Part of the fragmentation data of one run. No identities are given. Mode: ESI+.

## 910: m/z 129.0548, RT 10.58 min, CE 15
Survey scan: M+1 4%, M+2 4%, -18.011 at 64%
strong (>30%): 101.2013 104.9483

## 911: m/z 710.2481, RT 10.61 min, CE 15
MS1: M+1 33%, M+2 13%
strong (>30%): 550.2983 710.2462
medium (5-30%): 110.0725 183.1457 223.1562 244.1610 254.1125 268.1613 404.7272 437.0314 453.2437 474.7326 501.7659 550.2794 551.2024 595.2392 609.8093 621.2349 652.9753 685.3137 693.2054 693.2201

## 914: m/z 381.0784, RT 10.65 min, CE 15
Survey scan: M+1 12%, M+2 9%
strong (>30%): 134.0272 136.0616
medium (5-30%): 112.0874 119.0389 123.0181 123.0796 125.9076 144.9123 165.8665 180.9039 183.0099 187.1082 196.1015 209.8561 219.0867 224.0761 320.1750 324.9796 359.0283 366.1176 373.7148 381.0817

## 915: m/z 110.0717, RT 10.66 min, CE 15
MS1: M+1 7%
strong (>30%): 110.0681 110.0743

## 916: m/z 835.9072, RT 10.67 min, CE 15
strong (>30%): 835.9083
medium (5-30%): 110.0731 147.0666 184.0725 207.0320 211.1433 221.0821 222.0840 230.1129 281.0511 283.0475 345.1779 355.0633 355.0736 356.0700 357.0685 501.7613 591.3084 655.3358 715.3738 776.8813 827.9731

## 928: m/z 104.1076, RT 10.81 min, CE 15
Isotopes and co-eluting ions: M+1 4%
strong (>30%): 102.7118

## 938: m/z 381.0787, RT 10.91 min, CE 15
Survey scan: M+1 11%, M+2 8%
strong (>30%): 107.0728 109.8523 122.8842 126.0469 130.0471 136.0627 144.0661 166.0608 177.0318 186.1398 203.0650 224.1070 238.0575 241.8225 261.1945 266.1370 283.0855 285.1640 306.1493 324.9875 349.7352 381.0773

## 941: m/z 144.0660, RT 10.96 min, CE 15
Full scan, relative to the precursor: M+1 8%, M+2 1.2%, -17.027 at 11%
strong (>30%): 144.0639 144.0856

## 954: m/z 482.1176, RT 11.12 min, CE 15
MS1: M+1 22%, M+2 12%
strong (>30%): 231.0449 351.2383 365.1013 366.1088 369.2548 482.1151
medium (5-30%): 112.0418 134.1193 151.0893 162.0244 179.9506 228.0388 233.0865 240.1752 261.2471 313.8907 352.2357 355.1309 420.2267 437.0174 474.1930 475.2405

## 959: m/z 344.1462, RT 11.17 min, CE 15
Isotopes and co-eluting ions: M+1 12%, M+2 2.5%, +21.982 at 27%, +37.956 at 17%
strong (>30%): 136.0625
medium (5-30%): 119.0357

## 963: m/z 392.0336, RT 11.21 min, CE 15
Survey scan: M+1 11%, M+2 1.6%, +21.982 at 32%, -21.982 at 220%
strong (>30%): 124.9381 290.0855 374.0234 392.0339
medium (5-30%): 142.9481 180.0257 256.9809 375.0290
weak (<5%): 238.9703 291.0884 375.0165

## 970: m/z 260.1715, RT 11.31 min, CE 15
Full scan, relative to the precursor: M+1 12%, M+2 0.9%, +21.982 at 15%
strong (>30%): 186.9121
medium (5-30%): 215.1432
weak (<5%): 103.9867 124.9362 126.9746 164.9284 164.9327 173.0921 215.1366 216.1440 260.1742

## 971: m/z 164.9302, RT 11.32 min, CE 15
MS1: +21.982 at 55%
strong (>30%): 150.0477 151.1227 164.9273

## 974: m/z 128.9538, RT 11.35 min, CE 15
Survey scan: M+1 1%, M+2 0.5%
strong (>30%): 106.9447 120.1297 124.1315
medium (5-30%): 100.0716 100.9497 101.1342 103.0413 113.8456 119.8534 122.1308 122.9052 128.9566

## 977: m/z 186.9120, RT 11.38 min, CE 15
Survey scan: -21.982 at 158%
strong (>30%): 144.1392 186.9131
medium (5-30%): 130.0868 142.0799 171.0601

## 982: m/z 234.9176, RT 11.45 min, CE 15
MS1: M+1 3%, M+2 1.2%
strong (>30%): 128.9545
medium (5-30%): 107.0881 128.9501 164.9281 164.9356
weak (<5%): 104.9946 122.0717 135.0924 137.0178 139.0878 140.8189 163.1151 164.9137 165.0708 165.1368 167.1204 178.1127 195.9959 215.8507

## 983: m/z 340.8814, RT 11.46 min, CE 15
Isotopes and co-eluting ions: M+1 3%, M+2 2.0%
strong (>30%): 128.9540
medium (5-30%): 186.9107
weak (<5%): 164.9307

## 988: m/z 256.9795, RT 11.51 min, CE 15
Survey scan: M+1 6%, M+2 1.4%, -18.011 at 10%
strong (>30%): 124.9386 126.0568 142.9501 164.9338 173.0951 186.9108 215.1424 256.9790
medium (5-30%): 100.0799 112.1091 113.0881 124.9908 131.0081 152.0645 157.0428 158.0607 163.0442 166.0353 172.1094 186.1235 199.9536 238.9687

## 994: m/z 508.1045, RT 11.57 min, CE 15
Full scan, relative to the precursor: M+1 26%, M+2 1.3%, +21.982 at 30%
strong (>30%): 136.0618
medium (5-30%): 137.0657 186.9115 200.9341 216.9891 250.0978 259.0163 293.1016 315.0811 348.0666 403.0721 429.1244 437.1472 437.1566
weak (<5%): 119.0344 130.0510 164.9288 200.9290 278.0735 296.9545 459.1294 486.1022

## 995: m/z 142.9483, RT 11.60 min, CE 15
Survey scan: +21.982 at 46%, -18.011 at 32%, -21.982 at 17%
strong (>30%): 137.9869

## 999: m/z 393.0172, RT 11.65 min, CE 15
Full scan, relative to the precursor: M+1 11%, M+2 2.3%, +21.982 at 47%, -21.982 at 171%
strong (>30%): 142.9489 181.0104 256.9793
medium (5-30%): 124.9382 159.0283 182.0112 393.0201
weak (<5%): 128.9530 160.0270 186.9117 196.9595 206.9389 238.9663 238.9739 257.9802 257.9869 291.0627 291.0707 377.2731

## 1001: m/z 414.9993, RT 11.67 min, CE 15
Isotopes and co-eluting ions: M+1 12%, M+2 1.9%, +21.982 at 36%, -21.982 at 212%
strong (>30%): 164.9303 181.0089 313.0516
medium (5-30%): 182.0126 186.9159 202.9909 328.9676 414.9997
weak (<5%): 124.9340 128.9548 129.1025 144.9251 161.0942 181.0603 195.0419 209.1054 248.0972 278.9626 314.0533 315.1997 327.9659 369.7689

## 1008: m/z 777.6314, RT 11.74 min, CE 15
strong (>30%): 110.0708 597.4875 672.8372 736.2258 737.7083 764.0816 777.6270
medium (5-30%): 184.0733 533.3148 606.5758 642.6729 677.3411 681.0546 708.3770 721.4670 738.9111 741.7220 746.9468 758.5966 761.7823 772.0985 774.7326

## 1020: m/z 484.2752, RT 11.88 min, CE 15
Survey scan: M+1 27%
strong (>30%): 184.0734 484.2762
medium (5-30%): 264.0399 351.2320 351.2411 369.2467 440.1973
weak (<5%): 124.9991 128.1074 142.9494 177.0348 231.0442 232.0523 240.1666 256.9778 350.0092 352.2411 360.0578 360.0645 368.0211 370.2502 417.2716

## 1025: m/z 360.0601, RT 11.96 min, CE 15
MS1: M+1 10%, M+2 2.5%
strong (>30%): 184.0723
medium (5-30%): 104.1068 123.0803 125.0006 135.1243 152.0539 166.0618 185.0755 268.2997 280.0942
weak (<5%): 103.9449 109.0378 126.0381 133.8590 142.0376 158.0280 184.1887 185.0385 219.1482 260.8968 264.0430 345.1737

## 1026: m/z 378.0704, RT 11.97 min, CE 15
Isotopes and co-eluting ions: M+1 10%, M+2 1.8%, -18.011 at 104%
strong (>30%): 184.0740
medium (5-30%): 124.9990 185.0390 231.0465 264.0366 264.0430
weak (<5%): 136.0637 164.9279 166.0661 184.0994 185.0711 185.0770 280.8732

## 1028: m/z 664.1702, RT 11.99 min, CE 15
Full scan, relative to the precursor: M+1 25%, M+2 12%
strong (>30%): 293.0986 437.1517 566.1937
medium (5-30%): 131.0457 142.0869 177.0333 184.0970 231.0437 259.1112 261.1266 438.1541 439.1496 535.1277 548.1827 567.1963 568.1935 664.1705
weak (<5%): 130.0503 288.0644 294.1012 335.0837 589.1380

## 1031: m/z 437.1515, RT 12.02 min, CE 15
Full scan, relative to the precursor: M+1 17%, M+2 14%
strong (>30%): 184.0971 277.0898 340.8644 437.1506
medium (5-30%): 110.0720 114.0547 122.0698 130.0320 130.0369 131.0454 132.0484 142.0850 142.0895 155.0482 177.0323 177.0363 204.0451 259.1128 293.1021 335.0856 342.8444 419.1417

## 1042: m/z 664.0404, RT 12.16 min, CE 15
strong (>30%): 314.9638 334.0314 450.0176
medium (5-30%): 119.0108 120.9668 136.0621 147.0927 198.9776 200.9323 214.0728 266.9422 293.0980 296.9540 312.0488 313.0494 315.9671 330.0587 335.0334 437.1514 451.0184 566.1930 635.7704

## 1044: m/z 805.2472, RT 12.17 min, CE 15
strong (>30%): 184.0732 185.0922 805.2482
medium (5-30%): 102.0552 125.0024 127.0490 129.1042 141.1004 181.0608 201.0884 224.1037 231.0414 242.1111 295.1779 299.0826 341.1833 374.1589 374.1667 446.2724 529.1505 795.4366 802.8657

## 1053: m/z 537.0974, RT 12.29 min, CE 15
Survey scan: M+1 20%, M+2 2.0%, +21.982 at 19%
strong (>30%): 136.0623
medium (5-30%): 130.0501 131.0459 137.0647 177.0332 231.0443 261.1262 293.0992 410.0251 428.0351 437.1518 508.0007
weak (<5%): 114.0380 119.0360 130.0330 142.0863 184.0970 288.0656 312.0477 330.0598 335.0845 438.1540

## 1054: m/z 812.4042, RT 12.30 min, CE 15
strong (>30%): 129.1024 184.0707 184.0759 551.9608 812.3957 812.4125
medium (5-30%): 120.0830 222.9159 226.1563 250.0905 302.8758 302.8829 398.8997 551.9732 699.8684 709.3634 724.2092 750.1529 761.3829 791.3902 808.9969 809.4002

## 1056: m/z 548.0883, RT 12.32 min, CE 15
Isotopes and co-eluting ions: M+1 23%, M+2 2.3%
strong (>30%): 136.0623
medium (5-30%): 137.0655 142.0868 177.0337 200.9329 214.0736 216.9871 222.9158 293.0981 302.8785 312.0455 312.0533 314.9638 315.0794 330.0509 330.0600 334.0327 413.0549 428.0345 437.1481 459.1276 486.1112

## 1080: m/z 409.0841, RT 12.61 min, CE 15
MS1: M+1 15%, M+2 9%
strong (>30%): 185.0383 231.0434
medium (5-30%): 107.0609 139.0345 153.0668 159.0230 199.0714 232.0449
weak (<5%): 109.0762 110.0698 111.0023 113.0167 139.0294 141.0679 141.1017 155.0876 157.0056 181.0626 182.1281 186.0406

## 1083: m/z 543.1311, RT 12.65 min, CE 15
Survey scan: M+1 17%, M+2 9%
strong (>30%): 543.1309

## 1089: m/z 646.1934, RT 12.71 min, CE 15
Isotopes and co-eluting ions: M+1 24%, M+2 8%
strong (>30%): 142.0266
medium (5-30%): 143.0315 527.1461 527.1587
weak (<5%): 104.0525 110.0722 144.0312 195.0755 241.0840 347.0961 349.1644 365.1053 467.7441 503.2861 508.0013 516.8300 525.5834 528.1611 531.5499 541.7708 633.6668 644.1198

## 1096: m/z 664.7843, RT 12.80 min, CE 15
strong (>30%): 147.0918 359.1029
medium (5-30%): 148.0936 213.1252 222.2337 383.1387 437.1484 456.7285 457.2262 528.1633 635.7708 636.2737
weak (<5%): 154.0602 243.0479 396.1681 439.1526 527.1698 566.1857 606.2801 611.0620 642.8307 657.3636

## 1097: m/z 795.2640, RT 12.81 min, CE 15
strong (>30%): 102.0565 110.0730 120.0807 129.1021 130.0675 159.0941 195.0815 568.6409 610.6276 642.4778 723.2679 724.6058 729.0115 752.7510 759.2574 769.3920 770.4525 771.2615 780.3632 788.3757 791.2655 793.2838

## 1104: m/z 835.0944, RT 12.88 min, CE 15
strong (>30%): 110.0704 129.1045 147.0670 221.0840 266.9973 281.0515 282.0475 355.0687 356.0690 357.0673 402.9779 544.5726 707.1392 746.6956 761.3684 764.7796 797.0139 803.0389 811.2971 826.4083 827.0875 833.0800

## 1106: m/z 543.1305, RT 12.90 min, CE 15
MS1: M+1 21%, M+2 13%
strong (>30%): 543.1317
medium (5-30%): 102.9592 105.1135 108.8661 109.1104 121.8408 122.8500 124.0642 124.8521 125.1101 129.1023 153.8690 154.9920 156.0140 157.8391 178.0739 194.0521 222.7542 258.1348 352.3069 363.7615 400.4084

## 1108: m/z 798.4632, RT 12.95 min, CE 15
strong (>30%): 110.0696 120.0818 129.1016 226.1559 527.5533 588.3042 615.3196 616.1809 617.1705 713.6744 716.0863 720.8405 737.1676 743.3965 749.3709 764.1596 772.5839 772.8447 781.3619 784.9709 786.8819 792.1086

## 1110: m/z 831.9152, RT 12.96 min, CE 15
strong (>30%): 221.0847 281.0516 341.0179 355.0679 356.0708
medium (5-30%): 162.9565 184.0734 207.0282 207.0351 222.0289 223.0797 266.9927 266.9995 268.9958 282.0485 326.9676 357.0612 481.3266 741.0812 773.8888 791.8794 829.0203

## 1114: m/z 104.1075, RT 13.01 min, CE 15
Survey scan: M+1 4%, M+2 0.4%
strong (>30%): 104.1077

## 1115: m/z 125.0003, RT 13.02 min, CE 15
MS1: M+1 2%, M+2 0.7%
strong (>30%): 100.9873 124.9996

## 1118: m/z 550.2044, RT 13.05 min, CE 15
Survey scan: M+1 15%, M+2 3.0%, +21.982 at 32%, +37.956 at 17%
strong (>30%): 184.0737
medium (5-30%): 104.1075 125.0003 185.0764 367.1393

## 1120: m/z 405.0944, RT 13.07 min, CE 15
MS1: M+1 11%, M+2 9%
strong (>30%): 104.1080 222.0262 222.0309
medium (5-30%): 162.9556 162.9599 223.0348 224.0254 350.0256
weak (<5%): 105.1074 119.0995 142.0350 163.9609 164.9549 168.9602 179.1195 182.8483 220.9098 222.1372 269.8982 286.8779 305.9948 350.0170

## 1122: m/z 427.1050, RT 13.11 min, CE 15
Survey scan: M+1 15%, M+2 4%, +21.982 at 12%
strong (>30%): 184.9667 244.0402
medium (5-30%): 136.0621 158.9519 166.9550 245.0372 245.0445 350.0217
weak (<5%): 140.9396 176.9608 202.9761 246.0417 246.9205 246.9282 290.9453 305.9977 368.0266 368.0359

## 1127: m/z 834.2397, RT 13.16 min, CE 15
strong (>30%): 221.0846 281.0489 282.0498 283.0441 341.0160 355.0639 355.0718 356.0740 357.0638
medium (5-30%): 147.0644 183.1502 207.0318 267.0014 282.0571 283.7752 356.0624 357.0726 794.3551 811.9372 813.0914 827.4052 828.9911

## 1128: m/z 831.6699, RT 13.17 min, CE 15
strong (>30%): 221.0843 281.0513 341.0168 355.0691
medium (5-30%): 120.0801 129.1029 147.0645 207.0339 222.0832 222.2203 267.0003 270.8088 282.0532 283.0514 326.9658 356.0687 400.9818 401.9834 415.0358 752.6464 789.3859 830.1487

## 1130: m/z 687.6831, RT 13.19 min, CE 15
strong (>30%): 103.9738 110.0728 110.9993 114.8743 115.9649 117.9574 127.1252 128.9357 129.1032 130.0096 133.1043 238.8728 239.1499 251.2504 254.9009 343.0196 424.4354 447.9661 591.2377 594.2982 650.3490 652.9758

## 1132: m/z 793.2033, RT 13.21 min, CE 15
strong (>30%): 120.0792 120.0840 129.1009 167.0797 195.1170 610.5617 663.7398 692.5848 747.7111 769.2161 772.2561 782.8784 787.3895 789.7827 793.2020
medium (5-30%): 181.0993 184.0707 489.2350 721.0363 751.1623 771.9185 780.1533

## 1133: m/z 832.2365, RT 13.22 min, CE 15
strong (>30%): 147.0659 221.0840 266.9985 281.0503 355.0685 355.0773 356.0701
medium (5-30%): 111.1187 184.0739 282.0530 283.0464 283.0530 326.9642 341.0208 357.0614 357.0697 400.9858 429.0899 683.9575 701.1431 782.2888 832.2371

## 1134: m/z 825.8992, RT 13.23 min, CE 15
strong (>30%): 110.0717 120.0820 129.1029 155.0823 209.0923 549.3005 601.1187 619.3493 672.3008 719.2184 725.7274 728.3331 734.4044 755.6143 774.7687 789.3828 796.0587 796.1367 800.3547 802.6027 814.1710 817.9026

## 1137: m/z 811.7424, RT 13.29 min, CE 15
strong (>30%): 811.7410
medium (5-30%): 129.0667 129.1021 184.0722 226.1178 332.1435 767.7234 767.7371 768.0601 806.0672 806.4072
weak (<5%): 112.0393 120.0799 204.1414 240.0959 620.6454 697.3879 713.0450 767.3940 768.0435 773.7336 794.4312

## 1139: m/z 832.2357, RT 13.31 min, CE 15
strong (>30%): 221.0827 266.9988 281.0501 341.0185 355.0714 356.0688
medium (5-30%): 147.0663 207.0312 221.0915 222.0860 268.9931 282.0521 283.0456 357.0675 400.9836 429.0884 760.3661 786.0303 793.1289 795.4023 828.2464 832.2276

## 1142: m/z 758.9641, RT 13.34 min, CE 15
strong (>30%): 184.0743 281.0504 341.0185
medium (5-30%): 125.0011 129.1027 147.0648 151.1407 207.0306 215.0254 221.0834 221.7810 227.0682 266.9980 282.0499 282.0573 283.0462 284.1917 326.9653 342.0143 355.0708 415.0369 504.1113

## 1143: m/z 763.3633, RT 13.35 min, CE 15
strong (>30%): 129.1036 136.0766 184.0731 212.1018 288.1139 440.2245 449.1181 505.7445 562.9690 623.6281 649.1584 700.3413 707.3698 710.3640 716.2762 731.7773 737.3548 744.8121 755.3578 757.3511 757.3691 760.7587

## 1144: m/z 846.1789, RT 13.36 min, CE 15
strong (>30%): 110.0719 112.0759 120.0810 226.1207 328.3871 463.2351 515.2699 544.3075 558.7522 645.3239 724.3739 734.3760 740.2124 750.7021 781.1438 781.3847 784.3569 798.9254 807.7068 809.3217 815.7918 817.4524

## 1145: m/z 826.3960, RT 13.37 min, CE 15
strong (>30%): 110.0721 120.0801 129.1036 136.0740 141.1032 202.1260 682.0194 687.9799 692.5640 692.9878 711.9447 751.3968 774.3465 782.8812 783.7194 787.4036 797.0797 803.1878 806.4166 806.5895 814.2007 822.2313

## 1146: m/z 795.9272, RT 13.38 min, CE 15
strong (>30%): 110.0711 120.0820 129.1009 130.0508 197.1254 332.1300 514.7581 600.2475 675.9655 712.3652 743.5096 743.7764 756.6187 758.8376 761.1289 761.4694 762.8267 763.6812 769.0526 769.6522 779.3536 790.4115

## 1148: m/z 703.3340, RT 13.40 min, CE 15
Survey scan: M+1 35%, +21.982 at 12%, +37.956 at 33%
strong (>30%): 703.3367
medium (5-30%): 243.1101 686.3011 687.3104
weak (<5%): 101.0223 101.0709 101.9395 129.1034 136.9682 187.0732 199.8981 209.0544 244.0924 297.1564 315.1706 344.1898 415.2288 443.2275 504.7447 571.2797 686.3124 686.3226

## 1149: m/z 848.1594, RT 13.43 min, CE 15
strong (>30%): 110.0714 120.0822 129.1021 136.0765 196.1034 519.2617 701.8419 710.9207 713.2134 763.4003 787.7992 790.3617 792.9980 793.4217 805.9774 813.6745 816.4474 823.1108 825.1708 839.0714 840.2410 846.4756

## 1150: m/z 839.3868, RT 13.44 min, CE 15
strong (>30%): 120.0816 129.1022 136.0761 167.0815 667.5733 684.0089 723.6682 738.6093 767.1814 773.1974 786.3491 803.7103 806.4052 812.9031 828.6197 831.8271 836.4156
medium (5-30%): 568.6520 691.7098 730.6760 766.7388 837.1810

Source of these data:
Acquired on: Waters SYNAPT G2-S
